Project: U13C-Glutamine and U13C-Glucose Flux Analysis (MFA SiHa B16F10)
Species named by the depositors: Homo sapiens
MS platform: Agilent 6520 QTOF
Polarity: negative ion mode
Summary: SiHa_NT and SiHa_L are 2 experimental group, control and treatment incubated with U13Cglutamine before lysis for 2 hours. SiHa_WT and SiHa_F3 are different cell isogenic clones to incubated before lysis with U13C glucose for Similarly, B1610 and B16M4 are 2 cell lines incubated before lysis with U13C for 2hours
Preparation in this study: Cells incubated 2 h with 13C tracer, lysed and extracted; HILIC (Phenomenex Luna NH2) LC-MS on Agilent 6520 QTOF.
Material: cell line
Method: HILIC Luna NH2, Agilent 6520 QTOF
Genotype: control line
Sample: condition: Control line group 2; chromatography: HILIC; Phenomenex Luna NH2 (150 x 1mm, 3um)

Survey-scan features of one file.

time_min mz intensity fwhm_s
3.89 729.523 1.4e3 44
3.89 840.557 1.2e3 21
3.90 297.245 3.6e3 16
3.90 356.173 2.4e3 50
3.90 226.018 2.4e3 21
3.90 313.164 1.8e3 35
3.90 437.300 1.6e3 23
3.90 839.564 1.5e3 38
3.90 694.485 1.5e3 44
3.90 685.463 1.2e3 24
3.92 727.519 2.5e3 35
3.92 305.046 2.4e3 23
3.92 732.524 1.7e3 29
3.92 731.529 1.5e3 38
3.94 227.098 3.7e3 49
3.94 249.185 2.9e3 22
3.94 766.549 1.4e3 5
3.94 222.050 1.3e3 46
3.95 314.162 2.1e3 41
3.97 245.091 1.9e3 15
3.97 226.074 1.5e3 21
3.99 284.166 2.1e3 32
3.99 733.529 2.1e3 35
3.99 403.137 1.5e3 54
4.00 764.544 3.0e3 16
4.00 143.035 2.8e3 69
4.00 483.323 2.3e3 17
4.00 217.037 2.1e3 29
4.00 407.147 1.2e3 16
4.02 343.161 2.1e3 12
4.02 343.224 2.0e3 18
4.02 404.140 2.0e3 37
4.02 370.140 1.4e3 16
4.02 413.282 1.3e3 19
4.04 182.074 2.8e3 60
4.04 255.091 2.0e3 16
4.04 247.169 1.4e3 20
4.04 203.002 1.4e3 19
4.05 186.083 2.9e3 56
4.05 101.025 2.8e3 51
4.05 706.507 2.5e3 35
4.05 864.576 2.2e3 16
4.05 166.061 2.2e3 59
4.05 882.528 2.0e3 20
4.07 447.134 1.7e3 15
4.09 353.048 2.4e3 22
4.09 366.028 2.1e3 52
4.09 399.112 1.6e3 25
4.09 463.229 1.3e3 15
4.09 331.266 1.3e3 41
4.10 455.295 2.8e3 25
4.10 366.107 2.7e3 20
4.10 225.185 1.7e3 21
4.10 319.192 1.5e3 8
4.10 907.537 1.2e3 25
4.10 61.093 1.2e3 71
4.12 91.032 3.1e3 53
4.12 114.031 2.2e3 37
4.12 563.223 2.0e3 55
4.12 213.185 1.6e3 29
4.12 561.215 1.6e3 27
4.12 148.051 1.5e3 60
4.12 286.107 1.3e3 16
4.12 383.171 1.2e3 7
4.14 881.521 3.4e3 23
4.14 120.044 1.7e3 29
4.14 767.544 1.6e3 37
4.14 403.139 1.4e3 22
4.14 60.018 1.4e3 60
4.15 707.519 3.0e3 29
4.15 277.138 2.2e3 25
4.15 855.517 1.4e3 8
4.15 734.529 1.3e3 16
4.15 735.518 1.2e3 18
4.17 475.133 2.6e3 93
4.17 547.218 1.8e3 42
4.17 560.218 1.5e3 21
4.19 335.139 1.8e3 56
4.19 270.216 1.2e3 13
4.20 511.194 1.4e3 33
4.20 291.052 1.3e3 9
4.20 107.037 1.3e3 41
4.20 370.135 1.2e3 11
4.22 867.566 2.2e3 41
4.22 188.986 2.1e3 15
4.22 245.095 1.9e3 8
4.22 299.256 1.9e3 15
4.22 255.087 1.7e3 14
4.24 90.021 3.2e3 62
4.24 153.030 1.3e3 12
4.24 398.122 1.1e3 25
4.25 290.043 3.4e3 11
4.25 117.037 3.2e3 83
4.25 834.523 3.1e3 22
4.25 229.094 1.9e3 9
4.25 874.556 1.7e3 32
4.25 60.045 1.7e3 80
4.25 811.520 1.5e3 22
4.25 136.015 1.5e3 15
4.27 153.033 1.4e3 30
